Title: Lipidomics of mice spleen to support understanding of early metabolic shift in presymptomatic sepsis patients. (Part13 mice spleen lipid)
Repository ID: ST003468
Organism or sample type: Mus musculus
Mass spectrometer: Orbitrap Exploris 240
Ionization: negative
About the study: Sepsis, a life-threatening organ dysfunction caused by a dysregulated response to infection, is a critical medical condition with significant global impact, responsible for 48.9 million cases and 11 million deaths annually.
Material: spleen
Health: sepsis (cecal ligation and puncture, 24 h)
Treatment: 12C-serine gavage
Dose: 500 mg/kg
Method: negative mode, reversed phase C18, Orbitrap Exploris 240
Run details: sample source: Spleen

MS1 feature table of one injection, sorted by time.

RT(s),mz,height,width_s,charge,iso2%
191,625.166,6.3e5,4,1,38
191,570.211,4.5e5,7,1,-
191,249.978,3.8e5,16,-,-
191,235.926,3.7e5,17,-,-
191,417.071,3.4e5,4,-,-
191,457.298,2.8e5,5,-,-
191,597.079,2.0e6,3,1,38
191,299.026,1.7e6,5,-,-
191,492.194,6.9e5,7,1,37
191,581.047,4.1e5,5,-,-
191,300.026,3.6e5,5,-,-
191,582.049,2.7e5,5,1,-
192,519.104,8.3e5,4,1,17
192,669.120,5.4e5,5,-,-
192,777.071,3.6e5,3,1,46
192,357.013,3.5e5,7,1,-
193,518.142,2.6e6,3,1,95
193,206.973,1.9e6,14,-,-
193,785.092,1.0e6,3,1,35
193,522.135,7.3e5,3,-,-
193,709.098,6.9e5,3,1,-
193,631.078,5.9e5,3,1,73
193,210.950,3.5e5,4,-,-
193,707.076,2.8e5,3,-,-
193,505.172,2.6e5,2,-,-
193,744.046,1.2e6,3,1,66
193,754.076,8.1e5,3,1,50
193,757.074,5.2e5,4,-,-
194,684.060,1.1e6,3,-,-
194,676.027,7.2e5,7,-,-
194,710.049,2.0e6,3,1,49
194,670.118,4.4e5,6,-,-
195,463.095,2.2e6,4,1,28
195,593.122,1.4e6,4,-,-
195,739.991,1.2e6,3,1,-
195,589.070,1.1e6,3,1,-
195,699.107,5.3e5,3,-,-
196,203.087,1.7e6,5,-,-
196,1200.193,1.2e6,5,1,84
196,203.074,9.8e5,3,-,-
196,1276.192,6.1e5,3,1,-
196,201.071,5.7e5,4,-,-
196,722.009,5.0e5,6,-,-
196,635.131,4.1e5,3,-,-
196,637.132,3.8e5,5,-,-
196,227.493,3.6e5,4,-,-
197,461.116,1.8e6,4,-,-
197,491.090,1.7e6,4,1,32
197,607.137,1.5e6,5,1,41
197,598.130,1.5e6,5,-,-
197,446.044,1.0e6,3,-,-
197,599.130,9.8e5,5,1,-
197,625.030,6.5e5,5,1,-
197,623.108,6.2e5,5,-,-
197,508.122,6.0e5,4,-,-
197,463.114,5.4e5,3,-,-
197,635.060,4.3e5,5,-,-
197,606.140,4.1e5,5,-,-
197,619.057,4.1e5,5,-,-
197,509.119,3.8e5,6,-,-
197,719.092,3.2e5,5,-,-
197,732.035,2.8e5,5,-,-
197,668.033,9.6e5,5,1,-
197,683.006,9.2e5,4,1,76
197,658.004,8.7e5,5,1,-
197,693.034,8.0e5,4,-,-
197,596.102,7.7e5,4,-,-
197,618.057,5.2e5,4,-,-
197,721.011,4.6e5,5,-,-
197,679.063,3.1e5,4,-,-
198,649.130,1.5e6,3,1,-
198,655.067,6.3e5,3,1,-
198,720.010,6.1e5,5,-,-
198,1198.206,6.0e5,4,1,-
198,730.039,5.6e5,6,-,-
198,848.058,4.1e5,8,-,-
198,678.062,4.0e5,6,-,-
198,849.058,3.9e5,8,-,-
198,829.132,3.3e5,3,-,-
198,694.109,3.0e5,5,-,-
198,745.117,9.8e5,5,1,66
198,748.044,5.6e5,5,1,-
199,734.018,1.3e6,7,1,103
199,880.013,2.9e5,4,-,-
200,731.066,2.5e6,4,1,55
200,744.047,1.7e6,7,-,-
200,746.046,1.2e6,5,1,-
200,935.108,8.4e5,5,1,81
200,803.105,5.9e5,5,1,58
200,956.009,5.7e5,4,1,92
200,947.978,5.2e5,5,1,57
200,938.089,5.2e5,4,1,44
200,857.092,3.9e5,3,1,92
200,945.980,3.6e5,5,1,-
200,756.074,3.2e5,5,-,-
201,641.107,1.3e6,4,1,41
201,821.116,1.1e6,4,1,67
201,757.075,4.3e5,3,1,52
201,219.845,3.9e5,8,-,-
201,256.955,3.5e5,9,-,-
201,884.113,3.1e5,3,-,-
201,966.039,2.6e5,3,1,65
202,671.099,2.8e6,4,1,43
202,785.092,1.9e6,4,1,-
202,797.961,1.6e6,4,1,44
202,787.070,1.6e6,3,1,54
202,795.964,1.4e6,3,1,-
202,805.992,1.1e6,4,1,78
202,707.076,8.6e5,4,1,69
202,681.082,4.5e5,3,-,-
202,833.073,4.1e5,4,1,50
202,734.097,3.9e5,3,1,52
202,833.938,3.6e5,3,1,65
202,816.021,3.4e5,4,1,42
202,689.973,3.3e5,5,1,98
204,773.970,3.0e5,9,1,53
205,640.036,1.1e6,3,1,62
206,621.111,2.8e6,3,1,36
206,581.140,2.5e6,3,1,37
206,630.007,1.1e6,3,1,83
206,650.065,4.6e5,3,-,-
206,634.002,3.7e5,3,-,-
206,621.975,2.8e5,3,-,-
206,745.048,1.1e6,3,-,-
206,754.077,7.9e5,6,1,-
206,645.131,5.0e5,5,1,-
206,814.012,3.2e5,6,-,-
207,297.047,1.2e6,4,-,-
207,373.045,5.0e5,4,-,-
207,701.103,4.9e5,5,1,-
207,769.032,4.4e5,7,1,-
207,684.135,3.8e5,4,1,-
207,796.009,3.4e5,5,-,-
207,201.071,3.0e5,5,-,-
208,743.139,1.7e6,3,1,57
208,203.087,1.6e6,3,-,-
208,1248.229,5.1e5,3,-,-
208,701.026,4.8e5,5,-,-
208,795.089,4.7e5,5,1,-
208,807.153,4.6e5,3,-,-
208,694.054,4.3e5,3,-,-
208,1247.227,3.9e5,3,-,-
208,825.042,3.3e5,5,-,-
208,1232.259,3.2e5,3,-,-
208,700.018,3.2e5,4,-,-
208,824.041,3.1e5,7,-,-
208,495.049,2.7e5,3,-,-
208,589.070,2.3e6,4,1,31
208,717.105,2.0e6,3,1,59
208,1223.271,1.6e6,3,1,-
208,639.127,1.6e6,4,1,-
208,1117.210,1.4e6,3,1,50
208,595.099,1.3e6,4,-,-
208,1205.261,1.3e6,3,1,99
208,1115.210,1.2e6,4,1,-
208,641.103,1.0e6,4,-,-
208,449.043,8.6e5,4,1,-
208,596.099,8.5e5,4,-,-
208,642.104,8.0e5,3,-,-
208,1249.228,6.6e5,3,-,-
208,203.074,6.4e5,5,-,-
208,597.099,5.9e5,4,1,-
208,651.039,5.9e5,3,-,-
208,1274.196,5.9e5,5,1,-
208,539.092,5.5e5,4,-,-
208,734.010,5.2e5,5,-,-
208,696.148,4.8e5,4,-,-
208,709.096,4.7e5,3,-,-
208,670.117,4.7e5,6,-,-
208,702.026,4.6e5,4,-,-
208,697.150,4.1e5,3,-,-
208,777.084,3.8e5,5,-,-
208,761.146,3.7e5,3,-,-
208,762.999,3.3e5,6,-,-
208,491.090,2.9e5,5,-,-
208,798.007,2.9e5,5,1,-
208,770.106,2.9e5,5,-,-
209,759.003,1.4e6,5,1,59
209,643.104,5.6e5,4,-,-
209,771.110,4.0e5,5,1,-
209,703.027,3.7e5,5,1,-
209,683.135,3.3e5,5,-,-
209,505.052,2.9e5,4,-,-
209,579.040,2.8e5,4,-,-
209,1262.149,2.7e5,3,-,-
210,699.106,4.1e5,6,1,-
210,732.099,3.7e5,5,-,-
211,579.069,3.5e5,4,-,-
211,804.012,3.4e5,3,1,-
211,669.120,2.9e5,3,-,-
212,1337.152,4.4e5,4,1,64
212,785.092,2.5e6,4,1,44
212,759.987,2.4e6,4,1,76
212,795.964,1.7e6,3,1,102
212,711.071,8.7e5,5,1,41
212,799.959,8.6e5,4,1,21
212,770.017,7.5e5,3,1,52
212,734.096,7.0e5,4,1,56
212,759.075,3.2e5,3,-,-
212,760.078,3.1e5,4,1,-
